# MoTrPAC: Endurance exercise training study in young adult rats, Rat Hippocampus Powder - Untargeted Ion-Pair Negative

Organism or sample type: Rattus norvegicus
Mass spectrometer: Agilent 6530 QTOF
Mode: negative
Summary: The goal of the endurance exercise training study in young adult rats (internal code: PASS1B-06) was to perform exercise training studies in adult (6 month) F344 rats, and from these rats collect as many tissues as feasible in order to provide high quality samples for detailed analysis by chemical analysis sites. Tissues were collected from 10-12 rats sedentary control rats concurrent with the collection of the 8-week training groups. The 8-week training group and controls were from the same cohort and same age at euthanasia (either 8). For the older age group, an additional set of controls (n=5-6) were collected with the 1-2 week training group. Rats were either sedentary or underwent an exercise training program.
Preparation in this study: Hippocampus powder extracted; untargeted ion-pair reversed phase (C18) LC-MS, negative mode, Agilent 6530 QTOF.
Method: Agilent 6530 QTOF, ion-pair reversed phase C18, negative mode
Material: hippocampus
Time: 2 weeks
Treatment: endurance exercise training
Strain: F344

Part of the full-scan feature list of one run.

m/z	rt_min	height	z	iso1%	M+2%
711.106	9.30	1.5e3	-	-	-
820.046	9.30	1.4e3	-	-	-
973.115	9.30	1.2e3	1	67	-
689.048	9.32	6.1e3	1	22	-
672.008	9.32	4.3e3	-	-	-
798.067	9.32	3.0e3	3	96	-
1133.355	9.32	3.0e3	1	51	-
59.014	9.32	2.5e3	-	-	-
951.131	9.32	1.4e3	-	-	-
642.021	9.32	1.3e3	-	-	-
1197.051	9.34	2.0e3	1	55	-
650.027	9.34	2.0e3	-	-	-
912.110	9.34	1.6e3	-	-	-
1175.066	9.35	5.9e3	1	47	20
133.014	9.35	4.8e3	-	-	-
1054.018	9.35	2.5e3	1	26	-
743.033	9.35	1.8e3	-	-	-
733.385	9.35	1.5e3	-	-	-
823.083	9.37	2.4e3	-	-	-
1177.197	9.37	2.1e3	1	48	-
1010.075	9.37	1.4e3	1	39	-
664.973	9.39	2.8e3	-	-	-
953.134	9.39	2.2e3	-	-	-
643.116	9.42	6.5e3	1	24	-
778.044	9.42	2.0e3	-	-	-
975.112	9.42	1.8e3	1	69	-
819.070	9.44	2.8e3	1	47	-
954.127	9.44	1.4e3	-	-	-
841.056	9.44	1.3e3	-	-	-
931.160	9.45	2.9e3	-	-	-
742.115	9.45	2.7e3	1	37	-
994.117	9.45	2.5e3	1	50	21
1016.097	9.45	2.5e3	1	43	20
755.108	9.45	1.7e3	-	-	-
764.087	9.45	1.6e3	-	-	-
325.072	9.45	1.6e3	-	-	-
732.066	9.45	1.5e3	-	-	-
954.137	9.45	1.4e3	-	-	-
726.031	9.45	1.4e3	-	-	-
1038.082	9.45	1.4e3	-	-	-
302.099	9.47	6.0e3	1	18	-
1022.113	9.47	4.9e3	1	41	-
521.106	9.47	4.4e3	-	-	-
175.044	9.47	3.3e3	-	-	-
1044.097	9.47	1.6e3	-	-	-
890.134	9.47	1.5e3	-	-	-
405.007	9.47	1.2e3	-	-	-
582.054	9.49	1.3e3	-	-	-
1095.043	9.50	5.1e3	1	34	-
580.057	9.50	3.5e3	-	-	-
130.051	9.50	3.1e3	1	15	-
499.129	9.50	3.0e3	1	44	-
543.087	9.50	1.9e3	1	54	-
477.148	9.50	1.4e3	-	-	-
718.142	9.50	1.4e3	-	-	-
960.083	9.50	1.2e3	-	-	-
689.360	9.52	3.7e3	1	37	-
937.146	9.52	2.1e3	1	34	-
759.113	9.52	1.9e3	1	26	-
507.141	9.52	1.8e3	-	-	-
481.052	9.52	1.8e3	-	-	-
905.131	9.52	1.5e3	-	-	-
984.141	9.54	6.0e3	1	34	-
807.087	9.54	5.5e3	1	27	-
1004.115	9.54	4.0e3	1	33	-
1028.107	9.54	3.7e3	1	50	-
415.035	9.54	3.4e3	1	20	-
1000.107	9.54	3.3e3	1	36	-
612.064	9.54	2.5e3	-	-	-
966.067	9.54	2.5e3	1	44	58
708.105	9.54	2.4e3	-	-	-
505.061	9.54	2.4e3	-	-	-
88.041	9.54	2.2e3	-	-	-
394.056	9.54	2.1e3	-	-	-
907.070	9.54	1.9e3	-	-	-
387.041	9.54	1.8e3	-	-	-
645.096	9.54	1.7e3	-	-	-
1026.098	9.54	1.6e3	-	-	-
710.042	9.54	1.6e3	-	-	-
572.009	9.54	1.5e3	-	-	-
740.116	9.54	1.5e3	1	63	-
988.051	9.54	1.4e3	-	-	-
574.006	9.54	1.4e3	-	-	-
769.038	9.54	1.3e3	-	-	-
602.040	9.54	1.3e3	-	-	-
409.020	9.54	1.3e3	-	-	-
1185.077	9.54	1.2e3	1	50	63
935.143	9.54	1.2e3	1	56	-
385.085	9.54	1.2e3	-	-	-
550.027	9.55	2.2e3	-	-	-
998.099	9.55	1.8e3	1	39	-
1177.154	9.55	1.5e3	1	93	-
942.077	9.55	1.2e3	1	66	-
456.049	9.57	4.0e3	-	-	-
653.079	9.57	2.4e3	-	-	-
435.119	9.57	1.4e3	-	-	-
415.097	9.57	1.3e3	-	-	-
273.965	9.57	1.3e3	-	-	-
478.030	9.59	1.5e3	-	-	-
610.057	9.59	1.5e3	-	-	-
